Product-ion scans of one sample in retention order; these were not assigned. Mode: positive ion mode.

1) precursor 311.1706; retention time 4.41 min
111.002; 12
134.956; 7
149.026; 9
153.018; 21
170.923; 7
188.938; 8
191.078; 12
209.092; 100
210.095; 29
237.088; 9

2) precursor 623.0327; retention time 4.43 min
393.963; 14
413.969; 8
415.964; 11
455.978; 14
475.988; 17
477.984; 30
540.003; 77
541.008; 7
558.014; 26
623.031; 100

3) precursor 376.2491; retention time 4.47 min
126.017; 6
208.118; 7
209.104; 20
218.106; 9
275.158; 12
292.184; 34
293.169; 22
302.171; 27
343.214; 4
376.249; 100

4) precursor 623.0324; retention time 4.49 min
393.960; 20
413.967; 12
415.964; 13
455.978; 14
475.988; 20
477.983; 36
540.003; 96
541.005; 11
558.015; 30
623.031; 100

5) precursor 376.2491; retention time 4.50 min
208.121; 5
209.104; 24
218.103; 8
219.088; 7
275.160; 10
292.185; 34
292.964; 5
293.171; 16
302.169; 35
376.249; 100

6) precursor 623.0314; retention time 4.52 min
393.960; 19
413.968; 15
415.963; 12
455.984; 19
475.986; 23
477.983; 37
540.003; 94
541.007; 10
558.014; 29
623.032; 100

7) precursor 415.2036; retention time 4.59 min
107.043; 11
119.045; 100
120.051; 5
133.026; 5
135.044; 21
160.971; 6
189.014; 5
305.195; 6
337.099; 6
372.231; 6

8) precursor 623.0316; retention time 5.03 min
331.939; 10
393.961; 12
413.967; 11
415.965; 11
455.980; 16
475.988; 13
477.984; 34
540.002; 74
558.014; 23
623.032; 100

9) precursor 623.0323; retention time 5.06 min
393.961; 14
413.966; 8
415.965; 8
455.980; 12
475.989; 12
477.984; 32
540.002; 75
541.006; 8
558.014; 25
623.033; 100

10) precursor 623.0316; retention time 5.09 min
331.938; 10
393.958; 13
413.970; 10
415.963; 11
455.981; 16
475.991; 15
477.983; 30
540.003; 75
558.014; 28
623.032; 100

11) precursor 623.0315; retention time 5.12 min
331.939; 11
393.961; 17
413.966; 13
415.966; 11
455.980; 17
475.986; 20
477.983; 34
540.003; 86
558.015; 33
623.033; 100

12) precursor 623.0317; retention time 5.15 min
393.960; 15
413.967; 9
415.965; 11
455.982; 14
475.988; 20
477.983; 27
540.003; 78
541.007; 10
558.015; 27
623.032; 100

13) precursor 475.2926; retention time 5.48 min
128.915; 7
228.961; 10
251.026; 74
252.032; 12
307.094; 100
308.096; 15
363.162; 55
364.165; 24
419.226; 11
473.335; 11

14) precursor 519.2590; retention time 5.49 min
128.915; 2
148.946; 1
186.965; 1
214.931; 1
265.083; 1
268.982; 2
517.315; 1
517.369; 13
517.467; 2
519.256; 100

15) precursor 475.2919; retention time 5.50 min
176.036; 7
228.961; 6
251.026; 79
252.029; 11
307.095; 100
308.097; 22
363.161; 100
364.167; 21
419.231; 10
473.339; 57

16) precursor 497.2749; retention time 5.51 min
104.951; 9
128.916; 7
176.035; 5
186.966; 10
441.210; 19
442.218; 5
497.276; 100

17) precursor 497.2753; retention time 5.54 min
107.926; 5
172.954; 5
186.971; 11
268.972; 9
441.211; 37
442.210; 8
495.258; 7
497.275; 100

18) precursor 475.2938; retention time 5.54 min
147.083; 6
251.026; 91
252.029; 11
307.094; 100
308.097; 13
325.104; 5
363.160; 83
364.167; 13
419.232; 9
473.340; 22

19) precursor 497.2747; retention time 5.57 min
104.949; 5
128.917; 4
186.967; 6
229.135; 3
243.888; 2
363.213; 2
385.145; 3
441.209; 28
442.212; 6
497.276; 100

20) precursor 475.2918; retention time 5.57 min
147.082; 5
174.989; 4
251.026; 96
252.028; 17
307.095; 98
308.096; 20
363.161; 100
364.162; 20
419.233; 12
473.341; 15

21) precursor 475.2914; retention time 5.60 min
147.081; 4
174.984; 3
251.026; 89
252.029; 13
307.094; 100
308.098; 14
363.160; 96
364.166; 21
419.226; 7
473.337; 6

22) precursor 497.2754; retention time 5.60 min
104.950; 1
128.913; 1
160.987; 1
186.965; 1
309.101; 1
325.147; 1
385.149; 2
441.210; 24
442.223; 5
497.276; 100

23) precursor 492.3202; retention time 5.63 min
104.951; 13
186.967; 11
251.027; 39
307.094; 93
308.098; 9
363.160; 100
364.160; 28
419.229; 27
420.235; 13
441.209; 9

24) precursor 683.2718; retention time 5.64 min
128.917; 6
188.943; 5
228.962; 15
337.087; 5
365.124; 5
497.282; 6
519.257; 100
520.262; 41
521.265; 10
683.272; 6

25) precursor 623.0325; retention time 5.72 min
331.940; 8
393.962; 13
413.961; 9
415.963; 14
455.981; 17
475.984; 14
477.983; 30
540.002; 81
558.014; 28
623.032; 100

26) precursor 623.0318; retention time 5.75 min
393.961; 14
413.969; 11
415.965; 13
455.979; 13
475.989; 19
477.984; 30
540.004; 79
541.007; 11
558.016; 27
623.032; 100

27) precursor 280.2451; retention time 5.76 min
98.041; 48
148.991; 56
178.051; 42
191.058; 87
218.082; 100

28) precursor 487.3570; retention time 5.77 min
104.950; 21
123.002; 6
128.914; 5
184.860; 5
186.967; 12
254.960; 5
307.099; 6
363.161; 10
485.111; 16
487.356; 100

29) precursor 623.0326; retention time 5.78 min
351.948; 8
393.961; 16
415.964; 9
455.984; 13
475.987; 13
477.984; 30
540.003; 79
541.006; 11
558.013; 28
623.032; 100

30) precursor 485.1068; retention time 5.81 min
104.950; 82
237.085; 24
256.251; 27
485.108; 100

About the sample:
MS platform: impact HD
Run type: blank
Dataset: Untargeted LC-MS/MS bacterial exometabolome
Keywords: Natural products
